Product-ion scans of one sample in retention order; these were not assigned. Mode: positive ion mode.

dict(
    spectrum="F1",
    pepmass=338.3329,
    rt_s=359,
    m_z=np.array([69.035,71.052,83.054,85.070,88.044,93.039,95.056,97.035,97.071,98.032,100.048,102.062,107.058,109.073,111.054,111.091,114.063,116.080,121.075,128.081,135.092,142.100,149.110,153.104,158.132,163.127,170.133,172.149,256.248,270.266,271.268,284.285,296.320,303.292,321.303,338.333]),
    rel_int=np.array([3,3,8,3,4,5,6,6,14,3,6,3,6,7,7,3,6,3,8,3,10,4,8,3,4,3,3,4,4,100,7,6,4,3,5,10])
)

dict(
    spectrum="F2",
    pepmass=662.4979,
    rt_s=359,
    m_z=np.array([276.217,277.220,290.233,374.259,375.262,377.222,378.226,391.239,392.244,409.250,410.253,465.225,480.248,503.241,549.284,559.268,560.274,563.265,573.285,574.287,575.271,587.266,593.275,594.280,601.280,602.285,607.294,608.300,630.472,633.306,635.285,647.324,648.325,659.472,660.483,662.497]),
    rel_int=np.array([51,8,3,10,3,26,7,19,5,40,12,4,5,5,12,12,3,2,34,9,3,3,28,2,13,3,3,7,4,7,10,31,10,2,3,100])
)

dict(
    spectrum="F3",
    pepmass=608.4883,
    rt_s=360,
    m_z=np.array([111.089,114.064,125.107,128.081,135.093,139.087,142.099,149.110,153.105,156.116,167.123,170.134,184.150,185.154,198.167,199.170,205.178,223.190,254.234,255.237,319.215,503.330,577.277]),
    rel_int=np.array([5,2,2,4,3,3,4,4,4,6,3,15,18,2,19,3,5,5,100,18,4,3,4])
)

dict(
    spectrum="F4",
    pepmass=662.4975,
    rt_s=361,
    m_z=np.array([116.044,235.115,276.217,277.221,309.193,374.259,375.262,377.223,378.227,391.240,409.250,410.254,465.226,480.251,503.243,549.285,559.269,560.273,563.263,573.285,574.291,575.265,587.264,593.275,594.280,601.279,607.294,608.300,630.470,633.308,634.310,635.286,647.322,648.326,660.484,662.497]),
    rel_int=np.array([5,6,51,10,6,36,9,24,6,16,42,9,14,12,19,37,61,15,6,32,8,8,11,85,8,10,7,18,6,35,12,29,27,7,8,100])
)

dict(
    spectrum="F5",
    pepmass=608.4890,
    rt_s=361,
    m_z=np.array([111.090,114.064,123.091,128.082,135.093,139.086,142.100,149.110,153.104,156.116,167.122,170.133,171.137,184.150,185.152,198.167,199.170,205.177,223.189,254.234,255.237,319.214,549.285,550.288,577.279,578.283,579.288,581.310,606.441]),
    rel_int=np.array([6,3,2,4,2,3,4,3,3,8,3,17,2,19,3,20,4,6,5,100,18,2,8,3,18,7,2,3,2])
)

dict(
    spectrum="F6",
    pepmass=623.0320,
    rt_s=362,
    m_z=np.array([268.251,289.932,290.915,331.944,351.952,353.947,373.957,393.964,413.971,415.965,455.983,457.978,475.991,477.985,535.268,540.004,541.006,558.015,621.307,623.031]),
    rel_int=np.array([6,5,4,8,7,4,4,19,12,11,18,5,18,32,5,85,11,27,10,100])
)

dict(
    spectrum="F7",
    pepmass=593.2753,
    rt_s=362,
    m_z=np.array([420.225,421.232,452.217,475.245,488.217,492.213,503.241,504.245,505.244,521.287,522.291,549.284,550.288,551.291,565.279,566.283,593.275]),
    rel_int=np.array([2,4,3,3,2,4,96,37,7,5,2,40,16,3,7,3,100])
)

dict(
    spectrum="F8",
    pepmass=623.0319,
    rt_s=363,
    m_z=np.array([268.250,289.931,290.916,331.945,351.953,393.964,413.970,415.968,455.982,457.979,475.990,477.986,535.268,540.004,541.006,558.016,623.032]),
    rel_int=np.array([8,5,4,8,8,17,11,11,16,6,18,29,5,86,8,27,100])
)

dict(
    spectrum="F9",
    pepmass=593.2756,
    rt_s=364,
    m_z=np.array([420.226,421.233,449.266,452.217,475.245,488.217,492.213,503.241,504.245,505.245,521.287,549.284,550.288,551.290,565.279,566.281,593.275]),
    rel_int=np.array([3,4,2,3,3,3,4,100,38,7,5,42,17,3,7,3,89])
)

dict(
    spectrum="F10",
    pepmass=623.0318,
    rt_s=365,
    m_z=np.array([268.250,289.931,291.928,331.944,351.952,353.946,393.965,413.971,415.966,455.984,457.980,475.990,477.986,540.004,541.008,558.015,559.021,623.031]),
    rel_int=np.array([15,6,4,9,8,4,20,11,10,17,6,19,33,88,10,27,4,100])
)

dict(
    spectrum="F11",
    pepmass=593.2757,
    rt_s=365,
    m_z=np.array([420.226,421.234,449.266,452.217,475.246,488.218,492.213,503.242,504.245,505.245,521.288,549.285,550.288,551.292,565.280,566.284,593.276]),
    rel_int=np.array([3,4,2,3,3,3,3,100,38,7,5,41,17,3,7,3,81])
)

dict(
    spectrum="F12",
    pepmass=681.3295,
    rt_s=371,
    m_z=np.array([465.224,466.228,479.240,480.248,481.251,503.241,504.245,549.284,550.289,551.293,565.278,575.265,576.268,580.302,593.275,594.278,595.282,607.290,608.298,609.302,610.306,621.305,622.310,635.286,649.303,650.306,651.309,678.502,681.329]),
    rel_int=np.array([14,4,3,17,5,18,6,36,16,3,2,9,5,4,100,42,9,2,22,10,2,2,2,4,28,13,3,6,78])
)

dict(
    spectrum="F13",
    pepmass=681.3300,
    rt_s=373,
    m_z=np.array([465.225,466.228,479.241,480.249,481.252,503.241,504.245,549.284,550.288,551.291,575.265,576.269,580.304,593.275,594.279,595.281,607.290,608.299,609.302,621.307,635.286,649.302,650.306,651.310,678.502,681.329]),
    rel_int=np.array([13,4,3,15,5,18,6,39,15,3,10,5,3,100,42,8,2,23,10,3,3,31,15,4,4,78])
)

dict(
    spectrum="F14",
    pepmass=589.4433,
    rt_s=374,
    m_z=np.array([127.010,171.041,199.076,337.155,421.233,449.263,452.217,463.298,475.246,488.221,492.213,501.224,503.241,504.245,505.219,521.290,549.285,550.288,561.283,565.279,587.430,589.443]),
    rel_int=np.array([1,1,1,1,1,1,1,1,1,1,1,1,23,4,1,1,10,2,1,2,1,100])
)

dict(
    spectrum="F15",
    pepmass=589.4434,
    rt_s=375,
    m_z=np.array([127.011,171.041,188.046,199.076,246.172,337.152,452.218,463.303,464.303,492.210,503.242,504.244,521.288,549.284,550.289,561.286,565.279,587.430,589.443]),
    rel_int=np.array([1,1,1,1,1,1,1,1,1,1,15,3,1,7,1,1,1,1,100])
)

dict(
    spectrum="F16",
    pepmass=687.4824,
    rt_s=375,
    m_z=np.array([197.061,284.999,299.051,329.197,355.062,357.230,359.021,375.171,389.185,401.259,403.206,473.284,474.288,487.299,494.382,501.317,515.330,529.346,543.364,585.375,586.378,587.381,594.273,595.275,596.282,613.408,614.409,615.414,643.295,652.314,669.247,669.471,670.476,684.338,685.491,687.482]),
    rel_int=np.array([5,3,3,3,5,5,8,6,6,6,3,26,9,4,4,4,5,4,3,100,36,7,3,6,12,42,15,4,3,5,4,11,5,12,4,78])
)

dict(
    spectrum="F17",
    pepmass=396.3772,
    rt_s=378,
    m_z=np.array([69.036,71.052,81.038,83.054,85.071,88.081,95.055,97.071,98.076,109.073,111.089,114.063,116.081,121.073,123.091,125.106,135.092,137.109,149.108,156.116,168.117,170.134,182.133,196.153,224.182,238.204,252.218,266.235,308.285,350.372,376.297,378.365,379.368,380.372,394.360,396.377]),
    rel_int=np.array([5,9,9,11,4,5,10,12,3,7,8,3,6,3,9,3,2,5,2,6,3,5,7,6,3,2,4,2,4,2,3,100,29,3,17,29])
)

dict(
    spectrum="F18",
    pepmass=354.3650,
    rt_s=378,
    m_z=np.array([88.045,102.063,116.080,158.131,284.283,285.286,354.365]),
    rel_int=np.array([2,2,1,1,45,8,100])
)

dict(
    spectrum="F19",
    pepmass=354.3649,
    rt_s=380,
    m_z=np.array([88.045,102.063,116.080,144.115,158.132,172.149,284.283,285.287,354.365]),
    rel_int=np.array([2,2,1,1,1,1,42,8,100])
)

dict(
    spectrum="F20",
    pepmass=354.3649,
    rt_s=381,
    m_z=np.array([88.045,102.062,116.080,158.133,284.283,285.286,354.365]),
    rel_int=np.array([2,2,1,1,45,7,100])
)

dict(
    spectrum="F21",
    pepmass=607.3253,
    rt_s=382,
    m_z=np.array([254.234,398.277,423.357,447.213,449.231,460.222,461.231,462.234,503.241,504.245,517.258,521.251,533.251,550.293,551.293,561.285,562.289,563.293,564.302,565.243,566.245,578.287,579.295,579.325,580.333,604.462,605.440,607.326]),
    rel_int=np.array([5,2,8,3,3,5,10,4,18,8,3,3,5,4,2,100,40,13,4,6,3,3,5,4,2,8,10,95])
)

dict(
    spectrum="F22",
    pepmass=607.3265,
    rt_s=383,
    m_z=np.array([254.233,423.356,447.211,449.229,460.223,461.230,462.234,503.242,504.242,517.256,521.250,533.252,534.259,550.291,561.285,562.287,563.293,564.302,565.243,578.287,579.297,579.332,604.462,605.441,607.327]),
    rel_int=np.array([5,5,2,3,5,11,4,15,6,2,3,5,2,3,100,44,11,2,4,4,4,4,11,5,92])
)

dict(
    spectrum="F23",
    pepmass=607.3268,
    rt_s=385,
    m_z=np.array([254.233,423.357,433.234,447.214,449.228,460.222,461.229,462.234,503.242,504.243,533.255,550.291,561.284,562.287,563.293,565.247,578.287,579.327,604.463,605.457,607.327]),
    rel_int=np.array([4,4,2,2,4,4,12,5,11,4,4,4,100,41,10,3,3,3,10,4,75])
)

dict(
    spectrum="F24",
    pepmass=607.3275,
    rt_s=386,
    m_z=np.array([170.134,184.151,198.166,254.234,255.235,398.272,423.357,433.236,449.228,460.222,461.227,462.237,503.241,504.244,521.251,533.252,534.258,550.292,561.286,562.288,563.290,565.242,578.290,579.327,603.457,604.462,605.463,607.326]),
    rel_int=np.array([2,4,3,16,3,2,2,3,3,6,9,4,6,3,2,5,2,3,100,42,8,3,3,3,2,28,8,61])
)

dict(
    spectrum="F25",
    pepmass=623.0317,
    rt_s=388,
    m_z=np.array([254.234,268.251,269.924,289.931,290.915,331.944,351.952,353.947,370.252,371.255,393.964,395.960,413.972,415.966,455.983,457.980,475.990,477.986,478.982,540.004,541.007,558.015,559.020,623.032]),
    rel_int=np.array([4,17,4,6,4,12,8,4,25,5,19,4,12,12,19,5,19,34,4,92,10,30,4,100])
)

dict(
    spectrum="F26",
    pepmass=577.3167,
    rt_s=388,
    m_z=np.array([105.041,109.074,121.075,133.076,135.092,149.073,191.088,235.114,250.055,254.233,277.205,296.098,296.144,320.152,322.229,324.187,340.240,429.330,435.250,447.214,461.231,502.461,506.229,507.272,508.277,517.256,534.257,535.268,536.272,537.274,549.322,574.416,575.307,575.343,575.427,577.317]),
    rel_int=np.array([3,4,2,2,2,2,2,2,3,2,3,4,2,2,4,3,4,2,3,4,3,5,2,9,3,2,3,66,27,4,3,12,2,2,18,100])
)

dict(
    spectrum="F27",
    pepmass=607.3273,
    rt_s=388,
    m_z=np.array([170.133,198.167,254.234,433.237,447.217,449.230,460.223,461.230,462.233,503.242,533.256,561.285,562.287,563.292,578.286,604.463,604.581,605.461,607.326]),
    rel_int=np.array([3,3,10,2,2,3,4,10,4,2,3,100,40,9,3,33,2,8,49])
)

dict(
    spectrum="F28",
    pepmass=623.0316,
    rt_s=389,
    m_z=np.array([254.235,268.251,289.932,331.945,351.953,353.946,370.251,371.253,373.958,393.964,395.959,413.971,415.967,455.983,457.978,475.990,477.985,540.004,541.005,558.015,623.031]),
    rel_int=np.array([4,5,5,9,7,4,20,5,4,19,4,13,12,18,6,17,33,90,8,28,100])
)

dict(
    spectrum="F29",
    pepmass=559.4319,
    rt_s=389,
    m_z=np.array([105.041,107.056,127.010,134.071,156.116,171.042,182.060,191.087,293.127,333.161,347.178,402.366,403.370,419.271,433.288,434.298,435.247,450.388,535.268,535.300,556.408,557.417,559.432]),
    rel_int=np.array([1,1,1,1,1,1,1,1,1,1,1,5,1,1,1,1,1,1,1,1,1,1,100])
)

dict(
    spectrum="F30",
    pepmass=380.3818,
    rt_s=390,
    m_z=np.array([69.036,71.052,81.038,83.055,93.040,95.056,97.072,103.026,105.041,107.058,109.072,111.089,114.064,119.060,121.074,123.091,133.075,149.111,161.075,166.102,170.133,173.075,175.095,184.115,184.150,185.119,237.101,254.195,308.285,310.301,311.303,312.313,340.348,378.302,378.366,380.382]),
    rel_int=np.array([2,2,1,3,2,2,2,1,3,3,2,3,1,1,1,2,1,2,1,5,1,2,2,5,1,1,1,1,3,9,2,2,1,2,24,100])
)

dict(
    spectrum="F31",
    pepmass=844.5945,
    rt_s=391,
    m_z=np.array([116.045,165.106,254.233,307.251,337.209,338.211,338.263,353.204,457.304,507.326,508.331,509.331,535.273,588.396,589.398,590.404,605.360,717.454,718.465,731.474,765.167,825.192,826.192,827.190,829.574,841.557,842.458,842.613,842.753,844.594]),
    rel_int=np.array([1,1,1,1,1,1,1,1,1,20,6,1,1,7,2,1,1,2,1,1,1,2,1,1,1,2,1,2,1,100])
)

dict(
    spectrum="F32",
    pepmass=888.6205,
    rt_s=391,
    m_z=np.array([98.030,105.041,109.074,116.044,210.131,247.148,307.257,338.260,365.259,375.195,434.250,503.236,513.356,515.405,535.273,550.261,551.354,552.356,553.365,565.235,591.259,592.262,592.421,593.275,607.281,609.270,634.370,635.369,649.393,761.486,762.494,885.580,886.576,886.614,886.739,888.621]),
    rel_int=np.array([1,2,1,6,3,1,2,2,1,1,2,1,1,1,1,1,16,5,1,2,2,1,1,1,1,3,4,1,2,4,2,4,5,5,1,100])
)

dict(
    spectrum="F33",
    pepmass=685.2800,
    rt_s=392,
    m_z=np.array([254.236,311.285,374.262,493.180,503.241,519.193,537.202,539.206,547.189,557.252,575.265,576.273,577.276,583.243,585.255,586.251,593.231,594.235,595.232,596.232,597.241,611.241,612.248,621.226,622.231,623.224,624.226,639.238,649.300,667.269,668.271,669.268,670.271,682.470,683.484,685.279]),
    rel_int=np.array([5,4,4,2,2,4,4,2,3,4,5,2,2,3,5,3,82,32,32,10,2,2,3,31,14,13,5,5,5,100,46,39,13,2,6,46])
)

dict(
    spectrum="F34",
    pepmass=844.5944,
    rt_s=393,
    m_z=np.array([98.031,116.044,254.232,268.250,307.251,323.251,337.207,338.260,339.264,507.328,508.330,509.336,533.339,535.273,570.235,588.398,589.402,605.371,717.455,718.459,731.468,841.583,842.481,842.573,842.626,844.594]),
    rel_int=np.array([1,3,1,1,1,1,1,1,1,22,7,2,1,1,1,5,2,1,3,1,1,3,1,1,2,100])
)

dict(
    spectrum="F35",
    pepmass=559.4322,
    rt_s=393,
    m_z=np.array([105.042,106.045,125.036,150.105,156.118,168.049,181.063,199.075,293.125,294.133,309.245,333.159,419.274,430.363,433.285,535.270,535.305,556.419,556.572,557.419,559.432]),
    rel_int=np.array([1,1,1,1,1,1,1,1,1,1,1,1,2,1,1,1,1,1,1,3,100])
)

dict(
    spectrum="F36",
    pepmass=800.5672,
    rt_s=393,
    m_z=np.array([105.043,254.233,307.256,323.250,329.146,463.299,464.300,465.309,522.241,561.334,673.429,687.445,701.457,785.553,797.538,798.381,798.538,800.568]),
    rel_int=np.array([1,1,1,1,1,27,7,1,1,1,2,2,1,1,2,1,2,100])
)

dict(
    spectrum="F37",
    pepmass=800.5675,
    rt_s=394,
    m_z=np.array([307.252,325.268,329.148,463.300,464.302,465.308,522.247,673.430,674.433,687.446,797.539,798.388,798.523,800.568]),
    rel_int=np.array([1,1,1,31,7,1,1,3,1,1,2,1,1,100])
)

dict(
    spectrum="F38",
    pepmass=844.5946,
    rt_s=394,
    m_z=np.array([98.030,116.043,135.090,210.132,268.255,307.251,337.205,338.210,338.256,353.123,380.178,400.287,401.260,507.327,508.331,509.335,570.245,571.253,588.397,589.404,605.367,717.461,718.461,811.481,813.484,813.594,829.588,841.560,842.465,842.581,842.726,842.792,844.595]),
    rel_int=np.array([1,3,1,1,1,1,2,1,1,1,1,1,1,21,7,2,1,1,1,1,1,4,2,1,1,1,1,3,1,3,1,1,100])
)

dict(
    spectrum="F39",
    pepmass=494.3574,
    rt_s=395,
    m_z=np.array([95.057,98.955,105.042,106.048,109.072,111.088,113.032,120.942,121.039,133.075,144.054,154.104,156.117,159.093,172.053,173.054,177.070,179.134,195.132,216.046,217.050,229.113,233.077,254.200,345.206,375.326,381.304,398.282,445.372,446.379,457.334,463.421,479.396,491.253,491.374,492.375]),
    rel_int=np.array([5,5,56,4,6,4,5,5,8,5,7,5,6,4,28,4,6,11,5,100,18,5,7,6,12,10,7,5,6,7,16,5,13,6,9,11])
)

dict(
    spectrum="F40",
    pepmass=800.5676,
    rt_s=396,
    m_z=np.array([116.044,307.253,463.299,464.303,465.306,522.238,561.340,673.429,674.433,687.445,797.524,798.542,800.568]),
    rel_int=np.array([1,1,31,8,2,1,1,3,1,1,2,1,100])
)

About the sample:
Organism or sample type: Lyngbya sp.
Mass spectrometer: impact HD
Material: cyanobacterial biomass
Setting: Puerto Rico
Extract: dichloromethane-methanol (2:1)
Title: Moorena bouillonii extracts
Accession: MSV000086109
